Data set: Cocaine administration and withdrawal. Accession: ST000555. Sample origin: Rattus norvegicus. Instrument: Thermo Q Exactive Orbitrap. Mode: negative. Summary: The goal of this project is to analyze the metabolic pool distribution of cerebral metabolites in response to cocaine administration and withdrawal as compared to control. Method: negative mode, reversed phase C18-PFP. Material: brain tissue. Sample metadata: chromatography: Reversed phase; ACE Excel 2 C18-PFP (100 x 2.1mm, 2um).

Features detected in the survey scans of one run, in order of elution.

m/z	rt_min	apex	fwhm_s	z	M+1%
610.1	3.86	1.5e4	4	-	-
317.2	3.86	1.0e4	2	-	-
923.2	3.86	9.7e3	5	1	51
748.9	3.86	9.4e3	3	-	-
637.2	3.86	9.1e3	3	-	-
363.1	3.86	8.1e3	3	-	-
762.5	3.87	2.1e4	3	-	-
346.1	3.87	1.5e4	2	1	30
570.3	3.87	1.2e4	3	1	41
599.0	3.87	5.7e3	3	-	-
238.3	3.88	6.5e3	2	-	-
477.4	3.89	3.0e4	2	1	25
430.4	3.89	8.3e3	4	1	39
513.2	3.89	7.6e3	2	1	35
307.2	3.89	6.6e3	2	-	-
813.7	3.89	6.5e3	5	-	-
499.3	3.89	6.5e3	2	-	-
994.5	3.90	1.0e4	3	-	-
796.9	3.91	2.2e4	3	1	10
995.2	3.91	2.0e4	2	-	-
698.0	3.91	8.5e3	2	-	-
250.6	3.91	1.4e4	3	-	-
373.2	3.91	6.6e3	3	-	-
150.0	3.91	6.1e3	2	-	-
820.2	3.92	6.9e3	4	-	-
966.2	3.92	6.2e3	4	-	-
647.7	3.93	2.4e4	3	1	20
863.9	3.93	2.3e4	2	1	26
852.6	3.93	1.1e4	2	1	82
413.2	3.93	9.7e3	2	-	-
592.8	3.93	7.0e3	4	-	-
483.3	3.93	6.8e3	3	1	39
781.8	3.94	1.4e4	2	-	-
586.1	3.94	1.1e4	4	1	28
931.6	3.94	7.3e3	4	1	52
639.5	3.94	7.1e3	4	-	-
853.1	3.94	6.4e3	4	-	-
424.2	3.94	6.0e3	4	-	-
228.9	3.95	8.0e3	12	-	-
907.3	3.96	2.9e4	3	1	19
554.2	3.96	1.2e4	4	-	-
411.3	3.96	6.7e3	3	-	-
991.7	3.96	3.4e4	2	1	47
265.0	3.96	1.5e4	3	1	21
849.5	3.96	7.6e3	3	-	-
974.7	3.96	7.2e3	3	1	63
731.0	3.97	7.9e3	3	1	44
242.2	3.98	2.0e4	2	1	14
274.2	3.98	1.8e4	2	1	22
896.6	3.98	1.1e4	5	-	-
444.4	4.00	9.9e3	3	-	-
298.2	4.00	9.0e3	2	-	-
167.0	4.00	6.7e3	27	-	-
646.9	4.00	6.1e3	2	-	-
862.8	4.01	1.6e4	3	-	-
557.4	4.01	1.1e4	2	1	24
958.7	4.01	1.0e4	3	1	53
766.4	4.03	2.2e4	2	-	-
574.4	4.03	1.0e4	2	-	-
863.4	4.03	8.7e3	3	-	-
282.1	4.03	7.2e3	2	-	-
931.1	4.03	5.7e3	10	-	-
883.5	4.04	1.5e4	3	1	47
940.3	4.04	1.0e4	3	-	-
332.1	4.04	2.5e4	2	1	23
250.9	4.04	7.2e3	10	-	-
930.6	4.04	6.8e3	8	-	-
758.0	4.05	1.2e4	4	1	21
568.1	4.05	1.1e4	2	1	28
442.3	4.05	1.1e4	4	-	-
606.4	4.06	6.0e3	3	-	-
253.1	4.07	1.1e4	3	-	-
377.2	4.07	9.3e3	2	-	-
461.0	4.07	9.1e3	2	-	-
204.1	4.07	8.0e3	2	-	-
754.4	4.07	6.3e3	3	1	60
456.3	4.07	6.2e3	2	-	-
715.1	4.07	5.9e3	3	-	-
155.2	4.07	1.6e4	3	-	-
733.6	4.07	5.9e3	3	-	-
145.0	4.08	1.3e4	9	-	-
941.4	4.08	8.8e3	3	1	36
984.1	4.08	8.2e3	3	1	89
983.2	4.08	7.3e3	4	-	-
978.5	4.08	6.1e3	4	-	-
410.3	4.09	1.9e4	2	-	-
313.0	4.09	6.5e3	2	-	-
828.7	4.10	1.7e4	3	1	43
271.2	4.10	1.6e4	2	1	17
592.9	4.10	1.4e4	3	-	-
920.7	4.10	5.7e3	3	1	47
531.3	4.11	3.7e4	3	1	25
552.4	4.11	1.2e4	2	-	-
321.2	4.11	9.6e3	2	1	26
274.1	4.11	1.4e4	2	1	13
857.3	4.11	7.7e3	2	1	56
355.2	4.12	3.4e4	2	-	-
614.8	4.12	9.8e3	4	-	-
594.3	4.13	2.5e4	2	1	34
838.9	4.13	1.2e4	2	-	-
141.1	4.13	1.2e4	2	-	-
442.3	4.13	1.1e4	2	-	-
305.3	4.13	1.0e4	2	1	20
930.1	4.13	8.7e3	3	-	-
525.3	4.13	6.2e3	4	-	-
637.2	4.13	5.8e3	4	-	-
767.4	4.13	5.7e3	2	-	-
700.8	4.14	2.7e4	2	-	-
681.7	4.14	1.0e4	2	-	-
294.1	4.14	7.4e3	3	-	-
616.1	4.14	7.1e3	3	1	53
332.1	4.14	6.9e3	2	-	-
939.4	4.14	6.1e3	3	-	-
905.8	4.15	1.1e4	3	1	47
768.5	4.15	9.5e3	3	-	-
197.1	4.15	6.4e3	2	-	-
127.1	4.15	6.3e3	2	-	-
469.3	4.15	5.8e3	4	-	-
347.1	4.15	5.7e3	3	-	-
410.3	4.15	2.3e4	2	1	28
974.6	4.15	5.8e3	3	-	-
983.5	4.17	6.4e3	3	1	45
791.5	4.18	3.0e4	3	-	-
415.3	4.18	1.4e4	2	-	-
466.3	4.18	1.1e4	2	1	44
196.2	4.18	1.0e4	3	-	-
528.4	4.18	9.5e3	3	1	36
502.3	4.18	6.6e3	3	-	-
589.4	4.18	6.0e3	4	1	40
281.2	4.19	1.2e4	2	1	31
314.2	4.19	6.2e3	2	-	-
535.3	4.19	6.7e3	2	1	33
493.6	4.19	5.7e3	5	-	-
471.4	4.20	2.7e4	3	1	29
539.3	4.20	7.0e3	2	1	38
828.7	4.20	6.1e3	2	-	-
385.1	4.21	2.4e4	2	1	23
235.3	4.21	7.7e3	3	-	-
493.2	4.22	8.4e3	3	1	48
468.3	4.22	6.9e3	2	-	-
307.3	4.23	5.9e3	2	-	-
414.4	4.24	2.8e4	3	-	-
436.3	4.24	7.2e3	5	-	-
676.7	4.25	6.6e3	4	-	-
413.3	4.26	8.1e3	4	-	-
804.1	4.26	8.9e3	2	1	63
986.9	4.27	1.1e4	3	-	-
431.3	4.27	1.0e4	2	-	-
378.2	4.28	7.4e3	2	-	-
253.2	4.28	6.5e3	5	-	-
393.3	4.28	6.2e3	3	-	-
434.2	4.29	1.1e4	2	1	35
357.2	4.29	8.4e3	2	-	-
987.4	4.29	6.9e3	3	-	-
281.2	4.30	1.3e4	4	1	26
571.4	4.30	9.1e3	2	1	40
299.1	4.31	1.3e4	2	1	23
471.4	4.31	1.3e4	2	-	-
283.2	4.31	1.1e4	3	-	-
347.2	4.31	1.1e4	2	-	-
404.3	4.32	7.3e3	3	-	-
487.3	4.33	8.7e3	3	1	46
395.3	4.34	1.0e4	3	-	-
314.1	4.34	8.6e3	3	-	-
397.3	4.34	7.3e3	3	1	39
442.3	4.34	7.3e3	5	-	-
587.4	4.34	7.1e3	1	-	-
211.1	4.34	6.3e3	3	-	-
423.4	4.35	1.6e4	3	1	29
414.3	4.35	1.2e4	3	-	-
227.2	4.35	8.1e3	8	-	-
360.1	4.35	6.5e3	3	-	-
745.5	4.36	2.8e4	2	-	-
252.1	4.36	1.2e4	3	-	-
351.2	4.36	1.1e4	2	1	29
226.2	4.37	1.8e4	2	-	-
342.0	4.37	6.5e3	4	-	-
958.5	4.37	6.5e3	3	1	48
410.2	4.37	1.9e4	4	-	-
242.2	4.37	8.7e3	2	-	-
329.3	4.37	5.9e3	3	-	-
206.2	4.38	9.6e3	3	-	-
228.4	4.38	6.7e3	9	-	-
142.2	4.40	3.6e4	2	-	-
307.2	4.40	3.4e4	2	1	16
391.0	4.40	1.5e4	2	-	-
413.2	4.40	1.0e4	2	-	-
496.9	4.40	7.5e3	2	1	38
615.2	4.40	5.8e3	1	-	-
346.1	4.41	1.7e4	2	-	-
331.2	4.41	1.6e4	2	1	34
395.3	4.42	2.6e4	2	1	18
297.3	4.42	1.2e4	2	1	25
955.3	4.43	1.9e4	2	-	-
970.7	4.44	5.8e3	2	1	50
187.1	4.45	1.1e4	2	-	-
188.1	4.45	6.8e3	2	-	-
493.3	4.45	2.7e4	2	1	28
235.2	4.45	2.7e4	2	-	-
255.2	4.45	1.9e4	3	-	-
